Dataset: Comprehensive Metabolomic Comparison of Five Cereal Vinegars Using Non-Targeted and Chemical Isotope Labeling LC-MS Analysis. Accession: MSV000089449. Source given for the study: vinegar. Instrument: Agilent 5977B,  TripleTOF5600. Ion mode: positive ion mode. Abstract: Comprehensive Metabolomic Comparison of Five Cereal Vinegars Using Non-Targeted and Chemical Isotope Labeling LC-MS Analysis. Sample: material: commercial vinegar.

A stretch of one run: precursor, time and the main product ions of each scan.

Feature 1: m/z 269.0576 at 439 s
70.962, 27 / 72.937, 27 / 94.028, 28 / 113.965, 100
131.976, 28 / 139.975, 30 / 145.961, 28 / 156.017, 25
181.134, 33 / 182.028, 23 / 186.054, 27 / 225.079, 30
252.094, 36 / 254.109, 36

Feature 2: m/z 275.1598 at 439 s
56.054, 5 / 69.069, 4 / 69.074, 14 / 86.098, 82
90.054, 4 / 102.050, 5 / 144.080, 7 / 147.042, 3
158.056, 5 / 158.116, 100 / 174.052, 3 / 187.084, 13
189.099, 4 / 275.158, 18

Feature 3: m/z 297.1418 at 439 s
73.049, 9 / 147.044, 5 / 151.101, 5 / 178.997, 8
191.001, 35 / 193.004, 5 / 205.015, 23 / 207.030, 16
209.016, 5 / 226.101, 12 / 238.109, 4 / 248.992, 96
265.020, 66 / 281.053, 100

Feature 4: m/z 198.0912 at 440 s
84.046, 14 / 96.046, 11 / 98.054, 17 / 124.112, 10
127.049, 18 / 152.059, 75 / 152.106, 16 / 153.067, 14
154.065, 39 / 180.078, 34 / 180.093, 9 / 183.070, 68
196.082, 17 / 198.090, 100

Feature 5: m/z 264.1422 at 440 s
68.053, 5 / 70.067, 100 / 71.071, 54 / 117.073, 6
120.083, 11 / 130.063, 4 / 133.008, 5 / 133.064, 11
146.067, 6 / 159.105, 4 / 177.109, 9 / 191.009, 5
209.067, 3 / 264.146, 29

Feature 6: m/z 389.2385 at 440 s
72.083, 82 / 73.048, 26 / 129.061, 24 / 159.077, 21
159.115, 26 / 209.153, 32 / 231.166, 36 / 240.136, 37
266.990, 27 / 267.997, 100 / 281.050, 19 / 282.053, 37
297.051, 38 / 356.078, 63

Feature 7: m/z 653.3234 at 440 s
129.066, 7 / 186.085, 14 / 225.120, 8 / 227.100, 8
297.117, 17 / 299.171, 16 / 314.146, 7 / 338.133, 9
410.200, 26 / 412.188, 8 / 520.250, 8 / 521.233, 8
538.259, 100 / 653.322, 30

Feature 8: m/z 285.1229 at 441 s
55.936, 6 / 87.048, 7 / 115.054, 13 / 140.050, 10
154.069, 14 / 167.064, 41 / 168.070, 8 / 169.078, 35
180.072, 6 / 197.073, 100 / 198.078, 34 / 199.082, 6
199.089, 8 / 225.100, 33

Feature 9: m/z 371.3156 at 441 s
73.049, 38 / 129.056, 7 / 133.012, 9 / 149.048, 5
178.964, 8 / 207.033, 9 / 222.932, 12 / 248.987, 22
250.966, 72 / 265.024, 20 / 267.000, 100 / 268.973, 6
281.049, 20 / 355.069, 37

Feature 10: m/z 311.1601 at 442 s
81.036, 6 / 96.042, 12 / 108.040, 4 / 108.053, 4
119.071, 6 / 120.084, 3 / 136.039, 100 / 154.087, 7
181.062, 7 / 190.989, 4 / 207.029, 6 / 221.131, 9
265.110, 11 / 311.156, 65

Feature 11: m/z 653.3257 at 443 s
186.084, 23 / 197.132, 7 / 225.126, 11 / 226.117, 10
227.095, 9 / 297.121, 18 / 299.170, 21 / 314.134, 5
382.209, 11 / 410.200, 30 / 427.206, 9 / 427.234, 17
538.259, 100 / 653.322, 25

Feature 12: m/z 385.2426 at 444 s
55.059, 27 / 57.039, 16 / 73.067, 62 / 75.048, 29
131.066, 20 / 147.092, 18 / 147.103, 100 / 149.091, 14
199.082, 17 / 221.130, 20 / 227.105, 13 / 228.040, 18
287.090, 22 / 367.151, 34

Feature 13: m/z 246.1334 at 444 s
56.055, 12 / 69.037, 39 / 71.051, 21 / 74.062, 20
81.071, 9 / 86.099, 22 / 128.105, 18 / 130.086, 10
130.119, 18 / 144.063, 20 / 154.121, 10 / 172.131, 93
200.127, 100 / 246.131, 20

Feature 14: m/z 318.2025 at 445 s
55.058, 17 / 60.047, 19 / 72.083, 100 / 86.097, 39
132.101, 55 / 159.091, 8 / 159.112, 38 / 173.128, 46
187.106, 36 / 201.116, 6 / 201.128, 8 / 219.133, 100
272.167, 6 / 300.186, 7

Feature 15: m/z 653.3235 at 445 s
186.083, 14 / 186.093, 16 / 197.127, 13 / 225.121, 17
226.122, 14 / 297.124, 20 / 299.175, 19 / 314.143, 16
382.208, 13 / 410.209, 47 / 427.239, 32 / 520.225, 14
521.235, 20 / 538.258, 100

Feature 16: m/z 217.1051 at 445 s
111.039, 5 / 128.059, 6 / 130.063, 5 / 152.059, 23
153.064, 57 / 154.065, 8 / 155.070, 31 / 156.073, 8
181.082, 26 / 183.065, 16 / 184.072, 50 / 197.080, 18
198.084, 12 / 199.095, 100

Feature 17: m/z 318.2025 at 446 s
55.058, 19 / 60.046, 20 / 72.083, 83 / 86.098, 28
130.063, 4 / 132.101, 41 / 155.120, 4 / 159.113, 42
173.127, 38 / 187.106, 30 / 201.120, 14 / 219.133, 100
300.123, 7 / 300.188, 6

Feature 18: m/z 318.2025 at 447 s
55.057, 23 / 57.061, 3 / 60.048, 22 / 72.082, 100
86.098, 39 / 132.103, 27 / 141.102, 4 / 159.111, 37
169.097, 4 / 173.127, 34 / 187.104, 29 / 201.123, 9
219.134, 91 / 300.191, 6

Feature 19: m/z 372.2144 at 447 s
70.067, 15 / 73.050, 25 / 74.048, 15 / 112.076, 18
140.069, 18 / 223.937, 19 / 249.987, 22 / 250.965, 34
251.967, 60 / 265.024, 17 / 266.998, 38 / 268.000, 100
282.055, 23 / 356.062, 53

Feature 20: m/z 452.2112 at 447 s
72.083, 4 / 76.045, 2 / 98.097, 7 / 144.102, 100
182.074, 2 / 182.085, 5 / 243.171, 30 / 270.083, 2
271.164, 17 / 281.148, 9 / 302.127, 2 / 408.186, 4
434.167, 3 / 452.217, 26

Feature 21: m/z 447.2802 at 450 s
69.072, 19 / 86.098, 100 / 169.131, 25 / 187.147, 99
197.131, 42 / 201.127, 47 / 215.139, 76 / 223.064, 16
233.149, 65 / 297.141, 21 / 310.205, 17 / 310.220, 39
343.017, 25 / 429.276, 28

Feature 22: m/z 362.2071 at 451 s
55.058, 3 / 70.068, 17 / 72.083, 21 / 103.057, 6
110.066, 3 / 116.069, 27 / 120.081, 100 / 168.105, 3
186.086, 3 / 219.146, 56 / 247.129, 3 / 247.150, 18
315.131, 5 / 317.179, 8

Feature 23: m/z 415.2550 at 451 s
70.067, 23 / 72.083, 79 / 116.071, 43 / 128.109, 21
173.126, 23 / 183.114, 97 / 190.047, 12 / 201.123, 34
215.138, 38 / 254.181, 12 / 282.177, 100 / 300.194, 12
316.194, 11 / 415.251, 12

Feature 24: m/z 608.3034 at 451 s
144.102, 24 / 146.093, 26 / 181.098, 38 / 209.094, 47
239.114, 25 / 240.094, 24 / 254.146, 28 / 255.133, 42
257.131, 27 / 337.153, 100 / 354.176, 62 / 383.191, 25
400.209, 24 / 465.203, 86

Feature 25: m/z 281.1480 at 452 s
65.043, 4 / 86.097, 8 / 96.047, 8 / 140.069, 8
148.975, 3 / 149.024, 6 / 151.023, 9 / 163.093, 8
167.073, 5 / 175.083, 3 / 182.080, 37 / 193.112, 4
248.971, 2 / 281.149, 100

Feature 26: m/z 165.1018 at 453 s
50.018, 9 / 56.945, 6 / 56.968, 38 / 65.036, 10
80.052, 4 / 91.057, 8 / 95.012, 29 / 100.936, 13
121.067, 14 / 123.087, 9 / 132.069, 44 / 147.090, 51
147.100, 10 / 165.099, 100

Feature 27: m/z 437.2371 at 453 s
72.086, 19 / 152.030, 21 / 168.094, 22 / 221.139, 25
223.109, 28 / 227.103, 25 / 241.123, 29 / 251.105, 49
294.168, 100 / 324.067, 67 / 340.190, 46 / 348.143, 31
380.166, 24 / 393.198, 25

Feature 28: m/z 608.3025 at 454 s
144.102, 36 / 181.096, 53 / 209.092, 52 / 239.111, 35
240.090, 29 / 254.153, 27 / 255.130, 34 / 257.124, 49
337.134, 35 / 337.154, 80 / 350.201, 29 / 354.178, 76
383.198, 32 / 465.194, 100

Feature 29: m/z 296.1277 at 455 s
51.028, 2 / 53.042, 11 / 81.036, 100 / 175.078, 1
296.126, 18

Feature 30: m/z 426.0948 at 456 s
81.031, 15 / 120.080, 18 / 137.059, 6 / 139.978, 13
175.094, 22 / 213.124, 48 / 251.011, 17 / 267.102, 9
279.058, 9 / 297.046, 9 / 308.168, 39 / 334.111, 40
380.077, 43 / 408.159, 100
